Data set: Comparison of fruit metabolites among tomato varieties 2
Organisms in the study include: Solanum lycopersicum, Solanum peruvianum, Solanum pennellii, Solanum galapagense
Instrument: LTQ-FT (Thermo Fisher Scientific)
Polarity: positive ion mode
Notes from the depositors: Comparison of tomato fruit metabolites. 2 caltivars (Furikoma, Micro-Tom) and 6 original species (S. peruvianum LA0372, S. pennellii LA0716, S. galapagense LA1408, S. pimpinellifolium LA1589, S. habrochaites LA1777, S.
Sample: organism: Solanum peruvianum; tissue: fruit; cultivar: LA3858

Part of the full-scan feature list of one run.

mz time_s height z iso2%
311.995 13 1.4e5 - -
308.001 14 4.8e5 - -
308.001 19 4.5e5 - -
309.998 24 4.2e5 - -
235.181 24 2.8e5 1 -
308.002 27 4.0e5 - -
308.001 35 4.3e5 - -
308.002 45 4.2e5 - -
308.001 54 5.3e5 1 87
235.181 54 2.9e5 1 -
311.995 54 1.6e5 1 -
309.999 59 3.3e5 - -
309.999 73 4.0e5 - -
311.996 73 1.4e5 - -
308.002 79 3.4e5 - -
309.998 87 4.2e5 - -
311.995 93 1.4e5 1 11
235.181 95 2.8e5 1 -
309.998 101 4.2e5 - -
235.181 104 2.8e5 - -
818.418 108 7.7e4 - -
308.001 119 4.7e5 - -
308.001 125 5.7e5 - -
311.996 132 1.2e5 - -
235.181 145 2.9e5 - -
311.995 145 1.7e5 1 -
267.951 145 7.2e4 - -
378.036 145 7.0e4 - -
308.002 147 5.5e5 1 96
610.289 147 4.4e5 - -
810.929 148 6.3e5 - -
235.182 148 2.2e5 1 -
311.997 148 1.3e5 1 -
810.425 156 7.1e5 - -
309.997 158 4.0e5 1 -
610.285 159 3.3e5 - -
810.418 173 9.5e5 - -
309.998 173 5.0e5 1 30
265.954 173 7.3e4 - -
308.001 175 5.2e5 - -
610.286 175 3.6e5 - -
235.181 175 2.7e5 1 -
1101.697 178 7.5e4 - -
235.181 189 2.5e5 1 -
308.001 206 4.6e5 1 -
235.181 207 2.6e5 1 -
308.002 209 4.2e5 1 -
311.996 221 1.3e5 - -
309.998 223 3.9e5 - -
309.999 243 4.6e5 - -
610.287 243 4.2e5 - -
308.002 245 4.1e5 1 5
311.997 248 1.2e5 - -
235.181 253 2.2e5 - -
309.998 254 3.8e5 1 -
308.001 256 4.5e5 - -
235.181 256 2.7e5 1 -
810.929 276 4.9e5 - -
235.182 276 1.7e5 - -
308.001 290 5.8e5 1 84
610.286 290 4.0e5 - -
235.181 290 3.0e5 - -
311.995 290 1.7e5 - -
610.287 292 3.1e5 - -
310.000 321 3.6e5 - -
235.182 321 1.9e5 - -
308.001 326 4.9e5 1 89
308.003 330 3.8e5 1 99
811.433 330 2.7e5 - -
311.997 336 1.3e5 1 -
308.001 348 4.0e5 1 -
235.181 349 2.5e5 - -
308.001 351 3.9e5 1 -
311.996 357 1.1e5 - -
235.181 364 2.8e5 1 -
308.001 366 5.3e5 1 82
810.419 367 1.2e6 - -
610.287 367 5.8e5 - -
235.182 369 3.3e5 - -
1101.713 369 1.2e5 1 -
487.166 374 9.6e4 - -
326.116 376 6.5e5 - -
380.032 384 7.0e4 - -
235.180 386 1.9e5 - -
360.150 386 1.1e5 - -
381.079 387 1.7e5 1 -
723.195 387 1.0e5 1 -
235.181 389 1.9e5 - -
649.218 393 1.7e5 1 -
343.123 395 3.3e5 1 -
286.092 395 3.3e5 1 -
360.150 395 2.0e5 1 -
487.166 395 1.2e5 1 -
505.176 395 1.1e5 1 -
388.181 395 6.9e4 - -
847.292 395 6.7e4 1 -
685.239 396 3.5e5 1 6
1027.355 396 2.0e5 1 15
1369.471 396 1.0e5 1 21
523.186 398 6.7e4 - -
702.266 402 1.1e5 1 -
138.055 402 1.0e5 - -
677.180 406 1.9e5 1 -
335.064 406 1.6e5 - -
235.180 407 2.1e5 1 -
381.079 411 1.0e5 - -
235.181 414 2.0e5 1 -
607.171 414 6.9e4 - -
571.234 416 2.2e5 1 -
810.414 420 1.9e5 1 -
235.180 424 2.0e5 - -
244.093 427 9.7e5 - -
325.043 427 9.1e4 - -
348.070 428 1.6e6 1 -
645.185 428 2.3e5 - -
305.086 428 1.5e5 - -
323.097 428 1.0e5 - -
340.123 428 9.5e4 - -
171.113 430 2.3e5 - -
307.083 430 1.3e5 - -
337.112 430 9.6e4 - -
159.113 435 7.7e4 - -
308.090 440 3.5e5 - -
308.090 446 5.9e5 1 4
235.180 448 1.9e5 - -
235.180 454 2.0e5 1 -
308.091 459 1.4e5 - -
380.032 459 1.0e5 - -
235.180 470 2.0e5 - -
380.032 488 8.5e4 - -
235.181 507 1.7e5 1 -
235.180 516 1.9e5 - -
235.180 540 2.2e5 - -
308.091 540 7.9e4 1 -
810.412 542 2.3e5 2 -
235.181 544 2.0e5 1 -
235.180 549 2.0e5 1 -
235.180 554 2.1e5 1 -
234.061 554 7.9e4 - -
210.061 563 1.0e5 1 -
234.061 564 1.0e5 - -
210.061 577 8.8e4 - -
235.180 582 2.0e5 1 -
348.070 589 9.4e5 1 -
540.097 589 8.2e4 - -
308.091 591 1.8e6 1 -
500.118 591 2.6e5 - -
380.033 591 8.1e4 - -
210.061 598 7.6e4 - -
210.061 604 1.1e5 - -
234.061 606 2.2e5 1 -
193.034 608 1.0e5 - -
210.061 610 1.2e5 - -
234.061 612 2.2e5 1 -
235.180 640 1.9e5 - -
235.180 657 2.0e5 1 -
810.915 659 2.0e5 - -
811.416 659 9.1e4 1 -
810.414 665 2.3e5 - -
235.180 667 2.1e5 1 -
307.083 669 3.3e5 2 -
286.103 686 1.0e5 - -
235.180 694 1.9e5 1 -
245.077 701 1.9e5 1 -
286.103 705 5.2e5 1 -
245.077 705 4.2e5 1 -
489.146 705 2.2e5 - -
380.032 708 7.3e4 - -
235.180 716 2.1e5 1 -
188.055 719 8.1e4 - -
188.055 726 1.9e5 1 -
268.104 729 3.4e6 1 -
455.151 729 1.9e5 - -
179.118 729 1.5e5 - -
268.103 731 6.4e6 1 -
339.155 731 3.0e5 1 -
235.180 731 2.0e5 - -
309.130 731 1.2e5 - -
269.101 731 9.7e4 - -
179.118 732 2.2e5 - -
138.091 732 6.8e4 - -
173.128 734 1.3e5 - -
179.118 736 5.0e5 1 -
138.091 736 1.3e5 - -
284.098 747 3.5e6 1 -
567.190 747 4.5e5 1 -
235.180 747 2.0e5 - -
284.095 749 1.4e5 1 -
235.181 750 1.9e5 - -
185.165 750 7.9e4 - -
253.128 755 1.5e5 - -
277.092 776 3.6e5 1 -
277.092 780 2.1e5 - -
235.181 784 2.2e5 1 -
342.140 788 1.5e5 - -
235.180 804 2.3e5 - -
235.180 818 2.4e5 1 -
631.197 818 7.7e4 - -
298.114 818 7.0e4 - -
278.222 826 9.1e4 - -
235.180 830 2.5e5 - -
235.181 840 2.5e5 1 -
235.181 846 2.2e5 1 -
382.170 850 7.3e4 - -
166.086 850 7.2e4 - -
609.279 854 4.3e5 1 -
235.180 854 2.4e5 - -
166.086 855 7.2e5 1 -
207.114 855 9.9e4 - -
207.112 857 1.1e6 1 -
166.086 857 5.7e5 1 -
235.180 859 2.6e5 - -
266.162 868 1.6e5 - -
266.163 874 1.5e5 2 -
235.180 878 2.7e5 1 -
361.113 880 1.2e5 - -
524.197 885 8.0e4 - -
235.180 901 2.9e5 - -
810.222 901 1.3e5 1 -
291.107 901 8.7e4 - -
235.181 907 2.9e5 1 -
235.181 913 2.9e5 1 -
235.180 924 3.0e5 - -
487.165 940 7.4e4 - -
660.169 948 7.2e4 - -
235.180 952 2.7e5 1 -
1026.377 954 8.6e4 2 -
1026.627 956 9.8e4 2 -
235.181 968 2.6e5 - -
246.124 986 1.5e5 - -
323.160 986 8.2e4 - -
235.181 990 3.0e5 1 -
445.207 990 2.1e5 1 -
444.150 990 7.6e4 1 -
365.144 992 1.1e5 - -
343.102 994 7.3e4 - -
235.180 995 2.9e5 1 -
207.149 1001 1.3e6 1 -
431.118 1004 1.2e5 - -
609.238 1006 1.1e5 1 -
235.180 1007 3.0e5 1 -
602.128 1007 2.8e5 1 -
177.167 1012 5.9e5 2 -
353.327 1012 1.6e5 - -
204.086 1013 1.2e5 - -
177.167 1015 2.5e5 - -
536.197 1018 7.4e4 - -
307.176 1020 3.8e5 1 -
403.196 1023 8.9e4 - -
500.720 1028 1.2e5 2 -
549.254 1030 2.1e5 1 -
235.181 1032 2.8e5 1 -
345.118 1034 4.7e5 1 -
235.180 1039 3.0e5 1 -
380.032 1039 9.8e4 - -
343.102 1041 1.2e5 - -
235.180 1047 2.7e5 1 -
406.164 1051 9.9e4 1 -
487.192 1054 2.0e5 1 -
579.228 1056 9.3e4 - -
486.161 1058 1.0e5 - -
406.164 1064 1.3e5 - -
488.176 1064 7.3e4 - -
355.102 1071 2.8e5 - -
380.032 1073 1.0e5 - -
376.038 1075 3.7e5 - -
355.103 1075 1.4e5 - -
307.176 1078 1.4e5 - -
857.417 1078 6.8e4 1 -
934.500 1080 1.6e5 - -
235.180 1084 3.4e5 - -
470.166 1086 7.1e4 - -
533.775 1088 2.4e5 2 -
610.395 1088 2.4e5 1 -
1066.544 1088 1.8e5 1 -
542.289 1088 8.6e4 - -
376.038 1096 3.7e5 - -
378.035 1096 3.6e5 1 3
478.171 1104 7.6e4 - -
635.808 1106 4.3e5 2 -
814.460 1106 3.8e5 1 -
1270.615 1106 1.0e5 - -
457.156 1106 7.1e4 - -
378.035 1115 3.4e5 - -
445.134 1116 3.5e5 1 -
376.038 1118 3.8e5 - -
387.201 1118 1.8e5 1 -
373.113 1118 7.7e4 - -
235.181 1122 2.9e5 - -
540.765 1126 4.6e5 2 -
624.375 1126 3.5e5 1 -
235.181 1126 3.2e5 - -
1080.525 1126 2.6e5 1 13
533.776 1126 1.3e5 2 -
462.176 1126 1.1e5 - -
610.396 1126 1.0e5 1 -
457.156 1126 8.0e4 1 -
711.362 1126 6.8e4 1 -
1066.546 1127 1.0e5 - -
536.227 1131 1.6e5 1 -
235.181 1136 3.1e5 - -
695.365 1141 1.7e7 1 7
695.351 1141 2.6e6 1 10
348.689 1141 5.5e5 - -
349.191 1141 7.7e4 - -
492.189 1142 1.8e5 1 -
743.209 1143 2.4e5 1 -
562.780 1145 2.2e5 - -
668.405 1145 1.7e5 - -
1124.559 1145 1.6e5 1 -
814.463 1145 1.1e5 - -
635.810 1145 1.0e5 - -
1098.537 1147 7.3e4 1 -
235.181 1148 3.1e5 1 -
549.771 1148 2.7e5 2 -
642.387 1148 1.8e5 1 -
990.494 1156 6.0e5 1 12
1446.655 1156 3.3e5 1 -
533.776 1156 1.5e5 2 -
1066.549 1156 1.3e5 1 -
610.398 1156 1.2e5 1 -
1446.573 1156 9.3e4 1 -
723.808 1156 7.3e4 2 -
723.825 1158 6.9e5 2 -
812.446 1160 1.2e5 - -
515.205 1160 9.4e4 - -
1285.099 1168 5.1e5 2 -
643.803 1168 3.2e5 - -
666.389 1168 1.5e5 - -
830.450 1168 1.3e5 - -
1284.536 1168 1.3e5 1 -
856.730 1168 1.1e5 3 -
642.786 1168 1.0e5 2 -
142.098 1168 8.0e4 - -
445.136 1170 2.0e5 - -
533.261 1170 1.4e5 1 -
826.428 1171 9.0e4 1 -
814.464 1173 9.5e5 1 -
635.810 1173 9.4e5 2 -
1270.625 1173 5.9e5 1 -
1277.612 1173 2.3e5 2 -
644.323 1173 8.3e4 - -
852.075 1173 7.5e4 3 -
376.040 1177 3.3e5 - -
562.781 1181 1.5e5 2 -
650.395 1181 1.2e5 - -
554.278 1181 9.5e4 - -
1106.554 1181 7.6e4 - -
235.181 1183 3.7e5 1 -
457.158 1183 3.0e5 1 -
1124.561 1183 1.2e5 - -
651.317 1183 1.1e5 2 -
642.785 1183 1.0e5 2 -
295.103 1183 7.4e4 - -
1284.605 1185 4.4e6 2 -
828.443 1185 2.2e6 1 11
642.801 1185 1.8e6 2 -
1285.546 1185 2.8e5 - -
856.734 1185 2.6e5 3 -
666.392 1185 2.5e5 1 -
561.775 1185 2.1e5 - -
1285.282 1185 2.0e5 - -
142.098 1185 8.5e4 - -
1204.576 1185 8.5e4 2 -
803.391 1185 7.5e4 3 -
1285.953 1185 7.4e4 - -
534.781 1187 1.6e5 - -
534.787 1188 1.8e6 2 -
612.414 1188 1.1e6 - -
543.299 1188 8.0e5 2 -
1068.573 1188 6.0e5 - -
562.782 1191 3.1e5 2 -
668.408 1191 2.8e5 1 -
1124.567 1193 1.9e5 1 -
570.779 1195 1.2e6 2 -
684.401 1195 6.0e5 - -
526.284 1195 3.6e5 - -
1140.566 1195 3.2e5 - -
595.410 1195 2.1e5 - -
1051.573 1195 1.5e5 - -
619.214 1195 1.4e5 1 -
1108.539 1195 9.7e4 - -
731.042 1195 7.2e4 - -
554.783 1197 2.4e6 2 -
652.411 1197 2.2e6 1 -
1108.572 1197 1.5e6 1 17
457.158 1197 5.9e5 - -
563.298 1197 2.9e5 2 -
976.523 1199 1.1e6 1 -
725.708 1199 8.0e4 - -
533.777 1201 1.9e6 2 -
610.399 1201 1.2e6 - -
533.768 1201 2.4e5 - -
563.790 1203 2.0e5 2 -
534.293 1205 3.0e5 2 -
432.349 1205 1.4e5 - -
1050.561 1207 3.4e6 1 20
594.404 1207 2.8e6 1 6
611.165 1207 1.0e6 1 -
701.043 1207 5.5e5 - -
